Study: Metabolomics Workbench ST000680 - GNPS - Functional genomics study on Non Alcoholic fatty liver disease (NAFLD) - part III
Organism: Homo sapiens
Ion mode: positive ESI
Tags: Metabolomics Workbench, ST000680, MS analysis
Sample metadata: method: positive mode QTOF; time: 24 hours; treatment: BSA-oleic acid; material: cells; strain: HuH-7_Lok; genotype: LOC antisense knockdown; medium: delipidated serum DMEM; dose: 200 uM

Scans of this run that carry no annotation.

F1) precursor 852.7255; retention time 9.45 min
852.735 (rel. 100), 577.515 (rel. 92), 579.471 (rel. 28), 553.443 (rel. 20), 563.500 (rel. 12), 835.703 (rel. 11), 551.498 (rel. 6), 565.510 (rel. 6), 591.531 (rel. 5), 535.471 (rel. 3), 441.318 (rel. 3), 561.482 (rel. 3), 817.720 (rel. 2), 578.513 (rel. 2), 549.484 (rel. 2), 551.429 (rel. 2), 705.560 (rel. 2), 537.488 (rel. 2), 339.289 (rel. 2), 313.272 (rel. 2), 467.338 (rel. 2), 607.528 (rel. 2)

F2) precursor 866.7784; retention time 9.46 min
577.514 (rel. 100), 549.484 (rel. 56), 866.771 (rel. 42), 575.500 (rel. 38), 831.738 (rel. 24), 849.747 (rel. 18), 593.507 (rel. 8), 551.499 (rel. 8), 567.488 (rel. 7), 579.527 (rel. 6), 566.483 (rel. 5), 592.497 (rel. 3), 578.519 (rel. 3), 313.272 (rel. 3), 547.468 (rel. 3), 565.479 (rel. 2), 339.288 (rel. 2), 591.502 (rel. 1), 605.546 (rel. 1), 550.487 (rel. 1)

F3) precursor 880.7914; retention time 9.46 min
605.537 (rel. 100), 604.535 (rel. 85), 563.502 (rel. 58), 581.466 (rel. 51), 580.464 (rel. 50), 591.531 (rel. 36), 863.737 (rel. 35), 603.531 (rel. 32), 577.515 (rel. 31), 845.755 (rel. 26), 575.495 (rel. 20), 579.455 (rel. 20), 589.516 (rel. 19), 565.516 (rel. 10), 733.587 (rel. 7), 468.334 (rel. 6), 469.342 (rel. 4), 549.487 (rel. 4), 862.731 (rel. 4), 551.495 (rel. 4), 598.492 (rel. 4), 467.338 (rel. 3)

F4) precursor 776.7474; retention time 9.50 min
776.738 (rel. 100), 522.523 (rel. 40), 758.735 (rel. 20), 540.533 (rel. 15), 505.423 (rel. 12), 507.441 (rel. 8), 494.491 (rel. 8), 547.468 (rel. 6), 533.454 (rel. 6), 477.389 (rel. 5), 479.407 (rel. 5), 520.505 (rel. 4), 504.513 (rel. 4), 284.294 (rel. 3), 519.439 (rel. 3), 561.490 (rel. 3), 512.503 (rel. 3), 575.505 (rel. 3), 491.409 (rel. 3), 538.519 (rel. 3), 545.455 (rel. 3), 266.285 (rel. 2)

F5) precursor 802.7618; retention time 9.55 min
802.755 (rel. 100), 520.507 (rel. 22), 522.524 (rel. 20), 784.750 (rel. 18), 531.436 (rel. 9), 538.515 (rel. 8), 505.424 (rel. 7), 540.526 (rel. 6), 533.454 (rel. 6), 559.472 (rel. 4), 547.473 (rel. 4), 785.665 (rel. 4), 545.455 (rel. 4), 507.438 (rel. 3), 573.484 (rel. 3), 519.440 (rel. 3), 561.491 (rel. 3), 284.296 (rel. 2), 503.404 (rel. 2), 502.501 (rel. 2), 548.540 (rel. 2), 517.422 (rel. 2)

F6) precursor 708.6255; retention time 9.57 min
367.335 (rel. 100), 690.698 (rel. 27), 708.626 (rel. 15), 383.333 (rel. 7), 690.632 (rel. 4), 321.331 (rel. 4), 320.329 (rel. 2), 663.442 (rel. 2), 691.604 (rel. 2), 437.394 (rel. 2), 285.243 (rel. 1), 521.456 (rel. 1), 322.336 (rel. 1), 385.349 (rel. 1), 672.679 (rel. 1), 689.697 (rel. 1), 369.341 (rel. 1)

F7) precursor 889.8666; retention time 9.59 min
889.858 (rel. 100), 872.733 (rel. 63), 604.537 (rel. 47), 590.484 (rel. 43), 603.528 (rel. 34), 591.495 (rel. 26), 589.483 (rel. 25), 576.505 (rel. 24), 578.520 (rel. 18), 602.520 (rel. 16), 575.501 (rel. 14), 577.513 (rel. 12), 88.113 (rel. 11), 854.727 (rel. 9), 618.512 (rel. 8), 616.495 (rel. 8), 784.755 (rel. 7), 802.774 (rel. 7), 606.550 (rel. 7), 615.495 (rel. 6), 601.519 (rel. 6), 873.741 (rel. 5)

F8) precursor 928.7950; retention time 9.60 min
928.789 (rel. 100), 893.751 (rel. 19), 629.503 (rel. 13), 603.530 (rel. 10), 911.775 (rel. 7), 605.510 (rel. 5), 577.518 (rel. 4), 655.505 (rel. 3), 184.073 (rel. 3), 627.529 (rel. 3), 611.493 (rel. 3), 619.529 (rel. 2), 591.488 (rel. 2), 339.287 (rel. 2), 601.514 (rel. 1), 641.548 (rel. 1), 617.539 (rel. 1), 589.526 (rel. 1), 631.540 (rel. 1), 273.224 (rel. 1), 615.527 (rel. 1), 575.496 (rel. 1)

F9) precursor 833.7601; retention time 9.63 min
534.485 (rel. 100), 816.742 (rel. 86), 59.063 (rel. 9), 562.512 (rel. 8), 536.499 (rel. 6), 577.515 (rel. 6), 579.530 (rel. 6), 549.486 (rel. 5), 560.494 (rel. 4), 532.470 (rel. 3), 309.276 (rel. 3), 576.515 (rel. 3), 550.490 (rel. 3), 270.238 (rel. 2), 575.499 (rel. 2), 560.513 (rel. 2), 551.504 (rel. 2), 522.462 (rel. 2), 508.470 (rel. 2), 521.456 (rel. 2), 578.520 (rel. 2)

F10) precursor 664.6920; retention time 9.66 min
664.698 (rel. 100), 608.392 (rel. 85), 552.328 (rel. 67), 496.270 (rel. 59), 495.263 (rel. 22), 629.543 (rel. 16), 646.684 (rel. 16), 440.205 (rel. 16), 551.333 (rel. 15), 647.578 (rel. 10), 365.305 (rel. 8), 296.329 (rel. 8), 268.299 (rel. 7), 439.212 (rel. 7), 383.136 (rel. 7), 646.711 (rel. 6), 607.392 (rel. 5), 341.297 (rel. 5), 549.488 (rel. 5), 646.640 (rel. 4), 647.541 (rel. 4), 439.187 (rel. 4)

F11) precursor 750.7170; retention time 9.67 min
715.659 (rel. 100), 451.414 (rel. 20), 339.288 (rel. 15), 733.671 (rel. 5), 88.113 (rel. 2), 479.440 (rel. 2), 377.378 (rel. 1)

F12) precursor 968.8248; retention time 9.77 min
968.816 (rel. 100), 627.529 (rel. 20), 933.783 (rel. 20), 669.539 (rel. 18), 951.794 (rel. 16), 603.528 (rel. 13), 629.546 (rel. 6), 617.513 (rel. 5), 645.543 (rel. 4), 339.287 (rel. 4), 655.563 (rel. 3), 623.493 (rel. 3), 653.556 (rel. 2), 619.524 (rel. 2), 651.526 (rel. 2), 643.525 (rel. 2), 591.501 (rel. 2), 622.486 (rel. 2), 681.580 (rel. 1), 631.564 (rel. 1), 621.494 (rel. 1), 605.550 (rel. 1)

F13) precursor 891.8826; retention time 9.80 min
891.880 (rel. 100), 604.536 (rel. 13), 592.498 (rel. 13), 88.113 (rel. 11), 578.520 (rel. 10), 804.774 (rel. 7), 874.756 (rel. 7), 591.499 (rel. 7), 577.517 (rel. 6), 603.532 (rel. 5), 547.471 (rel. 4), 618.516 (rel. 3), 576.502 (rel. 3), 606.548 (rel. 2), 522.526 (rel. 2), 575.503 (rel. 2), 856.752 (rel. 2), 617.516 (rel. 2), 574.485 (rel. 2), 605.543 (rel. 1), 621.498 (rel. 1), 620.535 (rel. 1)

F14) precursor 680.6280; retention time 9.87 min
663.451 (rel. 100), 607.387 (rel. 29), 551.328 (rel. 22), 680.631 (rel. 20), 495.264 (rel. 19), 409.382 (rel. 8), 439.204 (rel. 4), 285.256 (rel. 2), 259.243 (rel. 2), 383.139 (rel. 2), 123.116 (rel. 2), 203.182 (rel. 1), 271.241 (rel. 1), 177.166 (rel. 1), 327.305 (rel. 1), 135.116 (rel. 1), 175.149 (rel. 1), 257.226 (rel. 1), 109.101 (rel. 1)

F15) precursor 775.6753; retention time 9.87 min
775.679 (rel. 100), 521.455 (rel. 47), 549.483 (rel. 14), 493.423 (rel. 11), 575.502 (rel. 11), 547.477 (rel. 8), 519.432 (rel. 6), 495.430 (rel. 6), 577.529 (rel. 5), 184.071 (rel. 3), 311.249 (rel. 3), 757.749 (rel. 2), 185.078 (rel. 2), 576.490 (rel. 2), 493.385 (rel. 2), 758.689 (rel. 2), 757.702 (rel. 2), 549.507 (rel. 1), 757.631 (rel. 1), 523.466 (rel. 1), 603.541 (rel. 1), 550.501 (rel. 1)

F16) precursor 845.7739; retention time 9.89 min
574.490 (rel. 100), 548.475 (rel. 71), 573.487 (rel. 54), 547.472 (rel. 42), 828.714 (rel. 26), 546.460 (rel. 21), 576.505 (rel. 20), 602.520 (rel. 15), 545.455 (rel. 13), 575.500 (rel. 11), 604.537 (rel. 9), 601.519 (rel. 6), 550.489 (rel. 5), 603.535 (rel. 4), 810.704 (rel. 4), 563.520 (rel. 4), 549.481 (rel. 4), 311.259 (rel. 3), 237.220 (rel. 3), 520.445 (rel. 2), 577.511 (rel. 2), 312.262 (rel. 2)

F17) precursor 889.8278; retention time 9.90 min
604.536 (rel. 100), 603.530 (rel. 46), 88.113 (rel. 45), 576.503 (rel. 41), 575.503 (rel. 22), 872.737 (rel. 17), 590.485 (rel. 11), 602.523 (rel. 9), 578.518 (rel. 8), 577.519 (rel. 6), 589.477 (rel. 6), 339.287 (rel. 5), 89.117 (rel. 5), 601.513 (rel. 4), 572.467 (rel. 3), 340.289 (rel. 3), 854.729 (rel. 3), 605.545 (rel. 2), 89.072 (rel. 2), 823.671 (rel. 2), 618.515 (rel. 2), 550.490 (rel. 2)

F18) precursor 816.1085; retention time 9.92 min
547.471 (rel. 100), 545.451 (rel. 18), 549.485 (rel. 11), 543.436 (rel. 10), 573.479 (rel. 8), 184.073 (rel. 7), 575.501 (rel. 7), 521.451 (rel. 6), 519.436 (rel. 5), 799.692 (rel. 5), 517.424 (rel. 5), 516.519 (rel. 3), 551.496 (rel. 3), 571.467 (rel. 2), 233.194 (rel. 2), 493.420 (rel. 2), 577.531 (rel. 2), 630.548 (rel. 2), 311.252 (rel. 2), 601.513 (rel. 2), 781.647 (rel. 1), 313.266 (rel. 1)

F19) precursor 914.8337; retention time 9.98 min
603.534 (rel. 100), 88.113 (rel. 27), 897.756 (rel. 24), 601.519 (rel. 18), 615.496 (rel. 12), 339.290 (rel. 11), 879.741 (rel. 8), 629.549 (rel. 7), 575.499 (rel. 5), 597.487 (rel. 4), 627.532 (rel. 4), 631.564 (rel. 3), 577.521 (rel. 3), 731.579 (rel. 2), 549.486 (rel. 2), 259.205 (rel. 2), 277.217 (rel. 1), 911.860 (rel. 1), 265.251 (rel. 1)

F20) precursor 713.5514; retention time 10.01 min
713.549 (rel. 100), 197.081 (rel. 16), 368.341 (rel. 11), 367.329 (rel. 10), 439.413 (rel. 6), 440.419 (rel. 4), 563.401 (rel. 2), 696.673 (rel. 2), 617.441 (rel. 2), 237.107 (rel. 1), 631.483 (rel. 1), 695.560 (rel. 1), 154.068 (rel. 1), 189.168 (rel. 1), 468.467 (rel. 1), 711.274 (rel. 1), 695.629 (rel. 1), 681.551 (rel. 1), 159.113 (rel. 1), 297.249 (rel. 1), 503.463 (rel. 1), 231.204 (rel. 1)

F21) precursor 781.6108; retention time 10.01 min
508.441 (rel. 100), 538.489 (rel. 81), 510.459 (rel. 78), 781.613 (rel. 69), 536.474 (rel. 64), 552.506 (rel. 60), 522.458 (rel. 56), 524.476 (rel. 54), 507.438 (rel. 53), 509.453 (rel. 39), 537.485 (rel. 36), 550.489 (rel. 35), 521.456 (rel. 31), 535.471 (rel. 27), 523.470 (rel. 23), 564.505 (rel. 22), 551.501 (rel. 22), 496.443 (rel. 20), 482.426 (rel. 18), 578.519 (rel. 17), 566.518 (rel. 17), 494.426 (rel. 14)

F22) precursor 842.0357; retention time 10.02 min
573.492 (rel. 100), 553.517 (rel. 63), 88.112 (rel. 51), 571.460 (rel. 40), 811.668 (rel. 35), 233.185 (rel. 34), 543.442 (rel. 31), 825.703 (rel. 31), 806.758 (rel. 30), 545.432 (rel. 25), 575.516 (rel. 21), 89.118 (rel. 20), 184.076 (rel. 20), 767.704 (rel. 20), 554.527 (rel. 19), 574.485 (rel. 17), 559.477 (rel. 17), 547.480 (rel. 15), 571.500 (rel. 13), 517.423 (rel. 12), 824.738 (rel. 10), 543.457 (rel. 8)

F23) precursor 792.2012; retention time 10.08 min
523.478 (rel. 100), 549.486 (rel. 89), 521.462 (rel. 88), 495.448 (rel. 52), 547.480 (rel. 44), 651.530 (rel. 44), 521.435 (rel. 36), 519.439 (rel. 33), 575.499 (rel. 30), 493.424 (rel. 30), 549.505 (rel. 26), 547.458 (rel. 22), 549.464 (rel. 18), 790.141 (rel. 18), 577.516 (rel. 15), 519.464 (rel. 14), 651.506 (rel. 12), 603.513 (rel. 12), 339.291 (rel. 12), 575.523 (rel. 11), 523.446 (rel. 11), 492.434 (rel. 10)

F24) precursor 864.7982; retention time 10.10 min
864.791 (rel. 100), 88.113 (rel. 22), 551.501 (rel. 14), 577.516 (rel. 7), 579.533 (rel. 6), 847.732 (rel. 2), 847.800 (rel. 1), 197.080 (rel. 1), 591.487 (rel. 1), 549.483 (rel. 1), 862.045 (rel. 1), 605.558 (rel. 1), 565.495 (rel. 1), 563.520 (rel. 1), 59.063 (rel. 1), 861.962 (rel. 1), 264.266 (rel. 1), 565.534 (rel. 1)

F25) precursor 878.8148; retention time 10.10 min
878.805 (rel. 100), 102.129 (rel. 20), 577.520 (rel. 5), 591.529 (rel. 5), 88.114 (rel. 3), 601.507 (rel. 3), 603.533 (rel. 3), 549.482 (rel. 3), 575.503 (rel. 3), 599.501 (rel. 2), 579.521 (rel. 2), 547.468 (rel. 2), 571.465 (rel. 2), 74.099 (rel. 2), 870.754 (rel. 1), 573.495 (rel. 1), 875.889 (rel. 1), 605.556 (rel. 1), 339.290 (rel. 1)

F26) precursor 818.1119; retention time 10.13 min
549.484 (rel. 100), 547.475 (rel. 73), 575.505 (rel. 39), 545.456 (rel. 27), 521.454 (rel. 19), 519.447 (rel. 16), 577.534 (rel. 9), 573.503 (rel. 9), 495.448 (rel. 9), 573.465 (rel. 8), 563.507 (rel. 7), 519.426 (rel. 5), 800.678 (rel. 5), 523.469 (rel. 4), 783.685 (rel. 4), 760.582 (rel. 4), 518.554 (rel. 3), 493.437 (rel. 3), 577.505 (rel. 2), 235.204 (rel. 1)

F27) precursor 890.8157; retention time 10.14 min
890.808 (rel. 100), 88.114 (rel. 31), 577.517 (rel. 29), 605.548 (rel. 7), 873.753 (rel. 4), 603.532 (rel. 4), 591.498 (rel. 1), 579.533 (rel. 1), 575.498 (rel. 1), 617.517 (rel. 1), 887.951 (rel. 1)

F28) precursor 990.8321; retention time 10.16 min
990.840 (rel. 100), 973.686 (rel. 16), 930.704 (rel. 6), 88.114 (rel. 6), 955.850 (rel. 5), 930.631 (rel. 5), 549.499 (rel. 4), 603.542 (rel. 4), 955.894 (rel. 3), 701.615 (rel. 3), 851.695 (rel. 3), 687.618 (rel. 3), 826.723 (rel. 3), 547.467 (rel. 3), 575.500 (rel. 3), 885.797 (rel. 2), 930.755 (rel. 2), 673.604 (rel. 2), 339.289 (rel. 2), 604.532 (rel. 2), 973.613 (rel. 2), 577.511 (rel. 1)

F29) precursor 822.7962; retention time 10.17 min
551.494 (rel. 100), 550.491 (rel. 89), 549.482 (rel. 73), 548.475 (rel. 44), 579.525 (rel. 41), 523.464 (rel. 35), 578.523 (rel. 32), 522.459 (rel. 31), 577.513 (rel. 29), 576.507 (rel. 16), 547.472 (rel. 13), 525.479 (rel. 12), 521.453 (rel. 12), 524.475 (rel. 12), 553.508 (rel. 7), 552.506 (rel. 6), 805.718 (rel. 6), 313.273 (rel. 4), 575.502 (rel. 4), 314.277 (rel. 4), 605.539 (rel. 3), 820.123 (rel. 3)

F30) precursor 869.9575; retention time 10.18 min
547.468 (rel. 100), 601.520 (rel. 90), 573.483 (rel. 39), 603.533 (rel. 34), 599.505 (rel. 33), 549.485 (rel. 28), 571.479 (rel. 28), 853.718 (rel. 27), 597.496 (rel. 21), 575.507 (rel. 20), 627.548 (rel. 12), 313.271 (rel. 12), 523.472 (rel. 10), 311.254 (rel. 9), 339.288 (rel. 9), 627.529 (rel. 9), 625.517 (rel. 8), 577.509 (rel. 6), 546.449 (rel. 5), 271.244 (rel. 5), 600.499 (rel. 5), 545.445 (rel. 4)

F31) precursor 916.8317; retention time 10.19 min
916.824 (rel. 100), 88.113 (rel. 38), 603.532 (rel. 21), 899.759 (rel. 8), 605.548 (rel. 6), 617.507 (rel. 5), 577.519 (rel. 3), 616.502 (rel. 2), 604.540 (rel. 2), 881.754 (rel. 2), 913.909 (rel. 1), 631.563 (rel. 1), 601.517 (rel. 1), 615.503 (rel. 1), 612.605 (rel. 1), 264.267 (rel. 1), 599.506 (rel. 1)

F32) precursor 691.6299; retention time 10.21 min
691.640 (rel. 100), 409.371 (rel. 20), 413.274 (rel. 19), 203.178 (rel. 11), 409.396 (rel. 11), 285.253 (rel. 9), 257.221 (rel. 8), 149.134 (rel. 7), 123.114 (rel. 7), 109.104 (rel. 6), 413.238 (rel. 5), 205.192 (rel. 5), 327.301 (rel. 5), 229.203 (rel. 3), 576.495 (rel. 2), 135.110 (rel. 2), 273.248 (rel. 1), 81.073 (rel. 1)

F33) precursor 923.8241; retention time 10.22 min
906.760 (rel. 100), 624.506 (rel. 68), 576.505 (rel. 67), 602.521 (rel. 64), 578.521 (rel. 64), 600.506 (rel. 57), 604.537 (rel. 43), 575.501 (rel. 43), 577.518 (rel. 40), 626.522 (rel. 35), 601.517 (rel. 35), 623.502 (rel. 34), 599.501 (rel. 32), 652.536 (rel. 32), 603.535 (rel. 24), 628.536 (rel. 22), 650.521 (rel. 21), 625.516 (rel. 18), 339.289 (rel. 18), 651.532 (rel. 14), 654.552 (rel. 12), 550.489 (rel. 12)

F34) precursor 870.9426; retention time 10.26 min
601.518 (rel. 100), 547.472 (rel. 94), 603.532 (rel. 60), 571.470 (rel. 48), 573.486 (rel. 45), 853.720 (rel. 41), 599.502 (rel. 40), 575.502 (rel. 30), 233.191 (rel. 27), 549.489 (rel. 25), 597.486 (rel. 18), 577.521 (rel. 10), 313.274 (rel. 10), 339.289 (rel. 8), 311.257 (rel. 7), 289.251 (rel. 7), 625.521 (rel. 5), 271.241 (rel. 5), 835.724 (rel. 4), 627.528 (rel. 4), 545.461 (rel. 4), 627.551 (rel. 3)

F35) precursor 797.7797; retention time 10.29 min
524.475 (rel. 100), 552.506 (rel. 68), 523.472 (rel. 58), 551.503 (rel. 30), 496.442 (rel. 7), 580.538 (rel. 6), 495.438 (rel. 4), 579.533 (rel. 2), 239.236 (rel. 2), 795.192 (rel. 1), 211.207 (rel. 1)

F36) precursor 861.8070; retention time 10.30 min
562.490 (rel. 100), 590.521 (rel. 90), 576.504 (rel. 83), 564.504 (rel. 58), 561.486 (rel. 56), 589.517 (rel. 42), 575.502 (rel. 41), 563.502 (rel. 33), 604.537 (rel. 31), 588.505 (rel. 30), 844.745 (rel. 24), 602.520 (rel. 21), 587.502 (rel. 16), 603.531 (rel. 15), 550.488 (rel. 15), 578.519 (rel. 14), 592.535 (rel. 14), 574.490 (rel. 12), 601.516 (rel. 10), 549.487 (rel. 9), 591.535 (rel. 7), 577.518 (rel. 7)

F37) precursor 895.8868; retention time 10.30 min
88.113 (rel. 100), 89.116 (rel. 27), 551.484 (rel. 15), 550.487 (rel. 11), 623.495 (rel. 8), 827.725 (rel. 7), 603.535 (rel. 6), 264.254 (rel. 6), 625.528 (rel. 5), 578.532 (rel. 5), 549.465 (rel. 5), 878.729 (rel. 5)

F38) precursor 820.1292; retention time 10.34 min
549.484 (rel. 100), 551.504 (rel. 77), 575.503 (rel. 66), 549.509 (rel. 59), 547.489 (rel. 48), 547.451 (rel. 42), 551.487 (rel. 34), 521.447 (rel. 33), 523.460 (rel. 27), 550.507 (rel. 22), 521.467 (rel. 22), 603.526 (rel. 18), 523.440 (rel. 8), 577.526 (rel. 6)

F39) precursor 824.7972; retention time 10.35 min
551.495 (rel. 100), 550.491 (rel. 77), 553.510 (rel. 54), 552.506 (rel. 52), 579.524 (rel. 30), 525.478 (rel. 27), 524.474 (rel. 26), 549.485 (rel. 25), 578.522 (rel. 24), 523.468 (rel. 14), 577.522 (rel. 6), 522.460 (rel. 4), 314.279 (rel. 3), 313.275 (rel. 3), 807.736 (rel. 2), 239.235 (rel. 2), 822.124 (rel. 1), 521.458 (rel. 1), 240.239 (rel. 1), 581.541 (rel. 1), 315.278 (rel. 1)

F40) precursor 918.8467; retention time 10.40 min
918.839 (rel. 100), 613.887 (rel. 31), 88.113 (rel. 20), 614.892 (rel. 12), 612.883 (rel. 2), 605.547 (rel. 2), 603.531 (rel. 1), 577.514 (rel. 1), 575.503 (rel. 1), 576.506 (rel. 1), 858.754 (rel. 1), 59.063 (rel. 1), 615.888 (rel. 1), 604.538 (rel. 1), 915.903 (rel. 1)

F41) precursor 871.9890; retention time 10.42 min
603.536 (rel. 100), 573.487 (rel. 83), 549.485 (rel. 40), 602.543 (rel. 27), 601.529 (rel. 25), 575.511 (rel. 24), 627.534 (rel. 20), 604.537 (rel. 20), 551.485 (rel. 17), 601.502 (rel. 17), 784.572 (rel. 15), 589.518 (rel. 11), 601.560 (rel. 10), 602.508 (rel. 9), 577.538 (rel. 9), 628.537 (rel. 7), 599.483 (rel. 7), 599.509 (rel. 7), 578.534 (rel. 7), 311.269 (rel. 6), 548.464 (rel. 6), 547.468 (rel. 6)

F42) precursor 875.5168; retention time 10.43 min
575.499 (rel. 100), 576.503 (rel. 98), 604.534 (rel. 84), 603.531 (rel. 72), 578.518 (rel. 71), 577.515 (rel. 62), 602.520 (rel. 53), 601.516 (rel. 37), 858.759 (rel. 29), 550.489 (rel. 14), 339.288 (rel. 13), 549.486 (rel. 10), 340.292 (rel. 7), 313.273 (rel. 6), 840.748 (rel. 6), 265.252 (rel. 5), 574.489 (rel. 5), 872.985 (rel. 5), 630.550 (rel. 5), 263.236 (rel. 5), 237.220 (rel. 4), 573.485 (rel. 3)

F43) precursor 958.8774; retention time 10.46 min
958.873 (rel. 100), 102.128 (rel. 13), 88.113 (rel. 12)

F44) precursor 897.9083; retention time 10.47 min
603.540 (rel. 100), 575.502 (rel. 96), 897.919 (rel. 87), 880.746 (rel. 70), 574.483 (rel. 63), 551.501 (rel. 53), 879.789 (rel. 52), 599.509 (rel. 49), 624.537 (rel. 48), 598.480 (rel. 38), 563.505 (rel. 37), 573.486 (rel. 35), 576.513 (rel. 31), 549.488 (rel. 31), 628.542 (rel. 31), 615.515 (rel. 30), 605.521 (rel. 26), 602.507 (rel. 26), 184.073 (rel. 25), 552.480 (rel. 25), 627.526 (rel. 24), 577.532 (rel. 23)

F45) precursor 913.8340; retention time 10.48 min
604.535 (rel. 100), 614.521 (rel. 83), 590.519 (rel. 73), 896.776 (rel. 66), 578.520 (rel. 66), 603.534 (rel. 55), 613.517 (rel. 42), 589.516 (rel. 40), 577.519 (rel. 39), 628.535 (rel. 24), 895.858 (rel. 23), 592.536 (rel. 22), 640.535 (rel. 21), 339.288 (rel. 14), 591.534 (rel. 12), 642.548 (rel. 10), 626.523 (rel. 10), 616.530 (rel. 10), 878.765 (rel. 10), 627.532 (rel. 10), 564.507 (rel. 9), 639.531 (rel. 9)

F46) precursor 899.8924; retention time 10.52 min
577.516 (rel. 100), 601.512 (rel. 42), 627.533 (rel. 23), 603.528 (rel. 17), 883.772 (rel. 14), 576.502 (rel. 13), 575.503 (rel. 11), 578.517 (rel. 8), 882.754 (rel. 8), 600.505 (rel. 7), 339.286 (rel. 7), 602.527 (rel. 6), 289.249 (rel. 6), 604.534 (rel. 5), 599.493 (rel. 5), 899.888 (rel. 5), 271.240 (rel. 5), 629.534 (rel. 4), 628.530 (rel. 3), 605.546 (rel. 3), 313.274 (rel. 3), 631.549 (rel. 3)

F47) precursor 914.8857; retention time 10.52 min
615.532 (rel. 100), 603.532 (rel. 53), 897.790 (rel. 23), 589.517 (rel. 22), 629.547 (rel. 18), 617.546 (rel. 17), 591.533 (rel. 12), 601.517 (rel. 12), 577.517 (rel. 9), 641.547 (rel. 7), 896.873 (rel. 7), 627.529 (rel. 6), 643.557 (rel. 6), 879.776 (rel. 5), 339.289 (rel. 5), 563.498 (rel. 4), 632.630 (rel. 3), 575.504 (rel. 3), 265.252 (rel. 2), 911.884 (rel. 2), 587.501 (rel. 2), 655.567 (rel. 1)

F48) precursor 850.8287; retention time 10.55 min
577.516 (rel. 100), 551.500 (rel. 76), 549.485 (rel. 25), 579.531 (rel. 18), 605.549 (rel. 9), 833.753 (rel. 4), 239.236 (rel. 3), 313.271 (rel. 2), 848.061 (rel. 2), 265.252 (rel. 2), 575.679 (rel. 1), 523.468 (rel. 1)

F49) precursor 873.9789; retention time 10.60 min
603.533 (rel. 100), 575.501 (rel. 100), 591.538 (rel. 58), 574.486 (rel. 55), 602.527 (rel. 50), 604.534 (rel. 41), 573.477 (rel. 32), 576.516 (rel. 30), 576.499 (rel. 22), 856.744 (rel. 19), 601.522 (rel. 18), 575.533 (rel. 15), 577.509 (rel. 14), 786.601 (rel. 14), 551.498 (rel. 14), 600.511 (rel. 13), 549.475 (rel. 13), 340.300 (rel. 11), 857.784 (rel. 11), 550.473 (rel. 10), 577.539 (rel. 10), 604.558 (rel. 9)

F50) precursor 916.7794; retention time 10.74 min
617.548 (rel. 100), 603.534 (rel. 67), 591.535 (rel. 31), 629.550 (rel. 22), 631.565 (rel. 20), 589.518 (rel. 18), 899.805 (rel. 17), 615.534 (rel. 16), 605.549 (rel. 14), 643.565 (rel. 14), 619.565 (rel. 9), 577.518 (rel. 7), 645.581 (rel. 6), 634.649 (rel. 5), 601.517 (rel. 4), 565.518 (rel. 4), 881.789 (rel. 3), 898.894 (rel. 3), 913.895 (rel. 3), 339.289 (rel. 3), 575.501 (rel. 3), 265.251 (rel. 3)

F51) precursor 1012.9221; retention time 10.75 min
1012.916 (rel. 100), 102.128 (rel. 12), 88.114 (rel. 3), 911.798 (rel. 1), 605.554 (rel. 1), 878.790 (rel. 1), 878.819 (rel. 1), 1009.675 (rel. 1), 603.524 (rel. 1), 730.598 (rel. 1), 631.542 (rel. 1), 579.555 (rel. 1)

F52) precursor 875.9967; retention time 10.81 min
576.506 (rel. 100), 604.537 (rel. 51), 575.499 (rel. 49), 577.516 (rel. 47), 603.530 (rel. 37), 578.523 (rel. 16), 602.517 (rel. 13), 858.754 (rel. 10), 601.515 (rel. 6), 605.552 (rel. 5), 593.552 (rel. 4), 591.529 (rel. 3), 606.563 (rel. 3), 339.288 (rel. 3), 859.751 (rel. 3), 551.503 (rel. 3), 549.488 (rel. 2), 579.534 (rel. 2), 552.518 (rel. 2), 788.608 (rel. 2), 340.299 (rel. 2), 840.768 (rel. 2)

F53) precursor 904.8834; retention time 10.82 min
605.547 (rel. 100), 603.532 (rel. 82), 577.516 (rel. 40), 631.563 (rel. 36), 887.804 (rel. 20), 633.581 (rel. 14), 579.532 (rel. 13), 607.540 (rel. 8), 575.503 (rel. 7), 265.253 (rel. 7), 607.162 (rel. 7), 901.940 (rel. 6), 606.971 (rel. 5), 606.583 (rel. 5), 604.550 (rel. 4), 339.289 (rel. 4), 341.305 (rel. 3), 549.487 (rel. 3), 607.352 (rel. 2), 551.500 (rel. 2), 869.794 (rel. 2), 267.269 (rel. 2)

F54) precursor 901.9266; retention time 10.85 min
603.531 (rel. 100), 602.518 (rel. 83), 604.531 (rel. 60), 601.516 (rel. 39), 578.519 (rel. 33), 577.520 (rel. 23), 884.771 (rel. 22), 628.538 (rel. 11), 630.555 (rel. 10), 619.559 (rel. 9), 576.511 (rel. 7), 575.495 (rel. 5), 866.770 (rel. 5), 627.528 (rel. 5), 629.554 (rel. 4), 885.780 (rel. 4), 339.283 (rel. 4), 340.289 (rel. 3), 901.914 (rel. 3), 289.253 (rel. 3), 271.239 (rel. 3), 631.571 (rel. 3)

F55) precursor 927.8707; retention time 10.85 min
604.536 (rel. 100), 628.532 (rel. 66), 603.530 (rel. 64), 627.530 (rel. 30), 910.791 (rel. 26), 339.289 (rel. 10), 289.254 (rel. 8), 892.790 (rel. 8), 340.290 (rel. 6), 630.560 (rel. 5), 602.520 (rel. 5), 577.510 (rel. 5), 601.518 (rel. 4), 271.243 (rel. 4), 606.551 (rel. 4), 629.558 (rel. 4), 605.536 (rel. 4), 578.523 (rel. 3)

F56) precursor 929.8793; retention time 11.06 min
630.549 (rel. 100), 604.531 (rel. 57), 629.547 (rel. 47), 603.530 (rel. 34), 912.804 (rel. 20), 606.550 (rel. 16), 605.549 (rel. 16), 628.536 (rel. 8), 632.563 (rel. 7), 656.559 (rel. 7), 578.516 (rel. 6), 577.520 (rel. 5), 339.289 (rel. 5), 607.559 (rel. 4), 631.560 (rel. 4), 633.577 (rel. 3), 602.513 (rel. 3), 894.805 (rel. 3), 635.597 (rel. 2), 627.555 (rel. 2), 601.505 (rel. 2), 289.251 (rel. 2)

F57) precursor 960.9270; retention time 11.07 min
661.600 (rel. 100), 660.598 (rel. 88), 604.536 (rel. 51), 605.539 (rel. 48), 659.592 (rel. 41), 689.632 (rel. 40), 688.629 (rel. 30), 943.856 (rel. 27), 633.571 (rel. 25), 632.567 (rel. 23), 576.505 (rel. 22), 687.620 (rel. 22), 577.509 (rel. 21), 603.532 (rel. 19), 686.615 (rel. 12), 631.561 (rel. 11), 658.582 (rel. 10), 606.551 (rel. 9), 575.500 (rel. 9), 635.586 (rel. 8), 607.553 (rel. 8), 634.581 (rel. 8)

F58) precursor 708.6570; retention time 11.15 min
369.351 (rel. 100), 383.366 (rel. 50), 708.660 (rel. 48), 301.292 (rel. 11), 691.636 (rel. 7), 381.349 (rel. 4), 243.207 (rel. 3), 429.239 (rel. 3), 217.192 (rel. 3), 430.255 (rel. 3), 175.147 (rel. 2), 287.268 (rel. 2), 191.176 (rel. 2), 245.220 (rel. 2), 88.111 (rel. 2), 313.295 (rel. 2), 247.245 (rel. 2), 149.130 (rel. 1), 215.175 (rel. 1), 673.378 (rel. 1), 287.278 (rel. 1), 189.160 (rel. 1)

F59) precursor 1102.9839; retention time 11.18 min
1102.990 (rel. 100), 577.517 (rel. 24), 829.730 (rel. 9), 547.472 (rel. 8), 575.498 (rel. 8), 549.485 (rel. 8), 551.497 (rel. 6), 1017.880 (rel. 4), 573.478 (rel. 3), 603.519 (rel. 3), 1017.846 (rel. 3), 603.547 (rel. 3), 1042.861 (rel. 3), 313.272 (rel. 2), 573.509 (rel. 2), 1044.874 (rel. 1), 1042.884 (rel. 1), 801.689 (rel. 1), 605.563 (rel. 1), 1085.753 (rel. 1), 1085.823 (rel. 1), 1085.908 (rel. 1)

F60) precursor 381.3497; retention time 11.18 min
102.128 (rel. 100), 103.132 (rel. 43), 381.347 (rel. 17), 60.083 (rel. 4), 299.277 (rel. 3), 149.023 (rel. 3), 191.180 (rel. 3), 217.200 (rel. 2), 311.280 (rel. 2), 149.134 (rel. 2), 88.107 (rel. 1), 269.222 (rel. 1), 215.177 (rel. 1), 137.129 (rel. 1)
